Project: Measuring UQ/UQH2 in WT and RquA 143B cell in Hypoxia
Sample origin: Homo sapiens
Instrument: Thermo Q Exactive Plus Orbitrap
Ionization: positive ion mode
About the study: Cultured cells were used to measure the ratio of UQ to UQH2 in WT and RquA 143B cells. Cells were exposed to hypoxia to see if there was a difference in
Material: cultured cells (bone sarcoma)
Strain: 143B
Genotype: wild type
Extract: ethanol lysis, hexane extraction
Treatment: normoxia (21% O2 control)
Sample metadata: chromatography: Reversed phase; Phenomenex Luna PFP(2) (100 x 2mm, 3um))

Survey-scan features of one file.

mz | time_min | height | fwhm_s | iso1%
743.569 | 6.69 | 4.1e4 | 1 | -
744.492 | 6.70 | 4.6e4 | 1 | -
822.540 | 6.73 | 9.0e4 | 6 | -
796.541 | 6.73 | 1.3e5 | 9 | -
744.492 | 6.73 | 5.6e4 | 2 | -
730.534 | 6.73 | 5.4e4 | 2 | -
888.805 | 6.73 | 4.2e4 | 8 | 39
774.608 | 6.73 | 7.0e4 | 5 | -
909.725 | 6.74 | 1.0e5 | 9 | -
823.546 | 6.74 | 4.6e4 | 2 | -
668.619 | 6.76 | 7.4e4 | 39 | -
919.717 | 6.76 | 4.2e4 | 2 | -
883.714 | 6.77 | 1.6e5 | 6 | 53
666.639 | 6.77 | 8.1e4 | 38 | -
867.736 | 6.77 | 8.0e4 | 5 | 65
893.721 | 6.77 | 7.5e4 | 15 | -
772.530 | 6.77 | 6.4e4 | 1 | -
910.726 | 6.77 | 5.7e4 | 6 | 67
797.543 | 6.77 | 5.8e4 | 6 | -
606.540 | 6.79 | 4.7e4 | 1 | -
862.789 | 6.79 | 5.0e4 | 6 | 55
879.641 | 6.80 | 4.7e4 | 17 | -
639.614 | 6.80 | 6.1e4 | 39 | -
641.648 | 6.81 | 5.8e4 | 51 | -
618.644 | 6.81 | 7.0e4 | 8 | 47
919.713 | 6.81 | 4.5e4 | 17 | -
867.561 | 6.82 | 4.6e4 | 1 | -
857.713 | 6.83 | 8.0e4 | 6 | -
841.726 | 6.83 | 5.8e4 | 7 | -
858.728 | 6.83 | 4.5e4 | 4 | -
606.541 | 6.83 | 4.6e4 | 2 | -
638.608 | 6.84 | 1.3e5 | 40 | -
696.652 | 6.84 | 4.5e4 | 38 | -
797.599 | 6.85 | 5.2e4 | 20 | -
640.644 | 6.87 | 1.2e5 | 82 | -
618.640 | 6.87 | 7.0e4 | 4 | -
774.608 | 6.87 | 6.4e4 | 6 | 45
840.521 | 6.87 | 5.5e4 | 22 | -
892.547 | 6.87 | 4.9e4 | 15 | -
744.492 | 6.87 | 4.8e4 | 3 | -
683.416 | 6.87 | 4.5e4 | 6 | -
823.524 | 6.87 | 4.3e4 | 12 | -
797.542 | 6.88 | 4.2e4 | 3 | -
626.597 | 6.89 | 5.1e4 | 1 | 47
796.539 | 6.91 | 1.1e5 | 4 | -
626.578 | 6.91 | 5.6e4 | 4 | -
889.778 | 6.91 | 4.7e4 | 6 | 56
822.540 | 6.92 | 7.4e4 | 1 | -
741.557 | 6.92 | 4.5e4 | 25 | -
797.543 | 6.94 | 4.1e4 | 2 | -
618.634 | 6.95 | 5.6e4 | 2 | 44
730.539 | 6.95 | 4.7e4 | 1 | -
618.644 | 6.97 | 5.2e4 | 1 | -
883.766 | 7.00 | 1.7e5 | 8 | 27
949.754 | 7.00 | 9.3e4 | 11 | 63
933.788 | 7.00 | 5.2e4 | 10 | -
926.749 | 7.00 | 6.9e4 | 6 | -
730.538 | 7.00 | 4.9e4 | 16 | -
618.645 | 7.01 | 6.0e4 | 7 | -
626.579 | 7.01 | 5.4e4 | 4 | -
878.820 | 7.01 | 7.5e4 | 8 | -
796.539 | 7.02 | 7.7e4 | 3 | -
617.629 | 7.02 | 5.3e4 | 1 | -
606.542 | 7.02 | 4.4e4 | 4 | -
626.599 | 7.02 | 5.6e4 | 2 | -
626.579 | 7.05 | 5.7e4 | 2 | -
617.631 | 7.05 | 5.6e4 | 19 | -
797.532 | 7.05 | 4.7e4 | 1 | -
626.598 | 7.06 | 5.3e4 | 3 | 51
873.718 | 7.10 | 1.6e5 | 7 | -
852.801 | 7.10 | 4.5e4 | 7 | -
846.297 | 7.10 | 4.2e4 | 7 | 77
874.730 | 7.11 | 5.8e4 | 6 | -
618.649 | 7.12 | 5.0e4 | 2 | -
823.523 | 7.12 | 4.8e4 | 12 | -
797.540 | 7.12 | 4.1e4 | 3 | -
730.531 | 7.12 | 4.2e4 | 1 | -
618.636 | 7.13 | 6.2e4 | 1 | 36
840.519 | 7.13 | 4.8e4 | 10 | -
858.582 | 7.13 | 4.2e4 | 8 | -
626.596 | 7.17 | 5.6e4 | 5 | -
829.720 | 7.19 | 6.2e4 | 15 | -
626.588 | 7.19 | 5.7e4 | 3 | -
797.536 | 7.19 | 4.5e4 | 3 | -
845.703 | 7.21 | 9.8e4 | 7 | 52
618.637 | 7.22 | 4.9e4 | 2 | -
797.599 | 7.22 | 4.9e4 | 10 | -
617.643 | 7.23 | 4.4e4 | 3 | -
812.620 | 7.26 | 5.5e4 | 1 | -
626.587 | 7.26 | 5.0e4 | 2 | -
617.641 | 7.27 | 5.8e4 | 1 | -
840.516 | 7.27 | 5.4e4 | 5 | -
730.541 | 7.27 | 4.4e4 | 2 | -
618.650 | 7.28 | 5.2e4 | 5 | -
626.596 | 7.28 | 5.2e4 | 4 | -
804.582 | 7.30 | 5.0e4 | 11 | -
606.542 | 7.30 | 4.3e4 | 4 | -
796.538 | 7.30 | 1.0e5 | 15 | -
626.589 | 7.30 | 6.1e4 | 1 | -
874.556 | 7.30 | 4.4e4 | 25 | -
912.743 | 7.31 | 6.9e4 | 7 | 50
937.759 | 7.31 | 5.1e4 | 9 | 64
839.750 | 7.31 | 4.7e4 | 11 | -
911.743 | 7.33 | 1.1e5 | 9 | -
638.620 | 7.33 | 5.1e4 | 49 | -
797.540 | 7.33 | 5.0e4 | 8 | -
851.557 | 7.33 | 4.6e4 | 32 | -
606.541 | 7.33 | 4.3e4 | 4 | -
840.534 | 7.34 | 5.0e4 | 3 | -
730.537 | 7.34 | 4.1e4 | 4 | -
773.580 | 7.35 | 4.4e4 | 33 | -
626.591 | 7.36 | 5.9e4 | 5 | -
869.733 | 7.36 | 4.1e4 | 1 | -
618.636 | 7.39 | 5.0e4 | 3 | 45
813.724 | 7.39 | 4.8e4 | 7 | 62
797.598 | 7.39 | 4.3e4 | 1 | -
895.719 | 7.39 | 1.2e5 | 15 | -
885.733 | 7.39 | 8.8e4 | 8 | 55
896.736 | 7.39 | 7.2e4 | 9 | -
856.578 | 7.39 | 6.3e4 | 30 | -
618.648 | 7.40 | 5.4e4 | 6 | -
823.525 | 7.40 | 5.3e4 | 17 | -
840.533 | 7.40 | 4.5e4 | 6 | -
869.749 | 7.42 | 8.1e4 | 8 | 64
730.539 | 7.42 | 4.9e4 | 4 | -
893.709 | 7.44 | 6.7e4 | 35 | -
730.534 | 7.44 | 5.0e4 | 3 | -
617.631 | 7.44 | 4.9e4 | 18 | -
919.707 | 7.44 | 4.8e4 | 18 | -
921.734 | 7.45 | 5.7e4 | 43 | -
896.717 | 7.45 | 6.7e4 | 9 | -
804.573 | 7.45 | 4.4e4 | 3 | -
796.529 | 7.45 | 9.6e4 | 5 | -
879.756 | 7.45 | 5.0e4 | 6 | 67
749.591 | 7.46 | 4.3e4 | 19 | -
894.699 | 7.47 | 4.4e4 | 15 | -
796.539 | 7.48 | 7.3e4 | 1 | -
730.541 | 7.48 | 4.6e4 | 3 | -
771.604 | 7.49 | 6.2e4 | 5 | -
840.511 | 7.49 | 4.4e4 | 2 | -
917.819 | 7.50 | 4.2e4 | 5 | -
730.532 | 7.52 | 5.2e4 | 4 | -
672.626 | 7.52 | 4.5e4 | 1 | 42
871.715 | 7.52 | 4.4e4 | 3 | -
670.610 | 7.52 | 4.3e4 | 1 | -
840.517 | 7.53 | 4.7e4 | 4 | -
618.634 | 7.53 | 4.7e4 | 2 | -
618.648 | 7.54 | 5.4e4 | 6 | -
773.600 | 7.56 | 4.7e4 | 2 | -
935.805 | 7.58 | 1.2e5 | 9 | 64
952.778 | 7.58 | 1.0e5 | 10 | 47
796.523 | 7.58 | 8.9e4 | 2 | 55
626.589 | 7.58 | 6.3e4 | 17 | -
789.617 | 7.58 | 5.3e4 | 25 | -
930.858 | 7.58 | 4.7e4 | 9 | 62
840.530 | 7.58 | 4.3e4 | 2 | -
871.716 | 7.58 | 4.1e4 | 21 | -
812.617 | 7.58 | 7.7e4 | 2 | -
773.580 | 7.58 | 4.5e4 | 4 | -
951.776 | 7.59 | 1.6e5 | 7 | -
894.702 | 7.59 | 4.7e4 | 9 | -
730.541 | 7.59 | 4.5e4 | 1 | -
773.601 | 7.60 | 4.2e4 | 1 | -
812.639 | 7.61 | 8.9e4 | 17 | -
743.565 | 7.61 | 4.2e4 | 22 | -
683.419 | 7.61 | 4.1e4 | 1 | -
773.581 | 7.61 | 4.3e4 | 3 | -
616.628 | 7.62 | 1.5e5 | 1 | -
928.185 | 7.62 | 6.4e4 | 9 | -
957.270 | 7.64 | 4.5e4 | 10 | 97
911.253 | 7.64 | 7.0e4 | 11 | -
796.528 | 7.66 | 8.9e4 | 1 | 55
804.578 | 7.66 | 4.4e4 | 2 | 56
910.259 | 7.67 | 1.4e5 | 11 | -
905.854 | 7.67 | 8.7e4 | 8 | -
812.642 | 7.67 | 8.4e4 | 3 | -
927.184 | 7.67 | 7.7e4 | 10 | -
929.187 | 7.67 | 6.8e4 | 9 | 62
734.799 | 7.67 | 4.8e4 | 5 | -
977.785 | 7.67 | 4.1e4 | 8 | 61
904.838 | 7.67 | 1.4e5 | 9 | -
616.626 | 7.69 | 1.3e5 | 1 | -
840.516 | 7.70 | 5.0e4 | 12 | -
797.533 | 7.70 | 5.1e4 | 6 | -
683.416 | 7.70 | 4.1e4 | 41 | -
618.648 | 7.71 | 5.9e4 | 6 | -
606.543 | 7.71 | 5.0e4 | 19 | -
813.646 | 7.71 | 4.1e4 | 8 | -
602.596 | 7.71 | 8.3e4 | 70 | -
771.503 | 7.71 | 4.7e4 | 22 | -
773.581 | 7.71 | 4.4e4 | 4 | -
749.590 | 7.71 | 4.2e4 | 9 | -
851.560 | 7.73 | 4.9e4 | 34 | -
874.551 | 7.73 | 4.2e4 | 4 | -
858.595 | 7.73 | 4.8e4 | 40 | -
822.519 | 7.74 | 1.1e5 | 43 | -
797.529 | 7.75 | 4.8e4 | 1 | -
606.543 | 7.75 | 5.3e4 | 22 | -
605.547 | 7.75 | 6.7e4 | 63 | -
879.839 | 7.75 | 6.5e4 | 7 | -
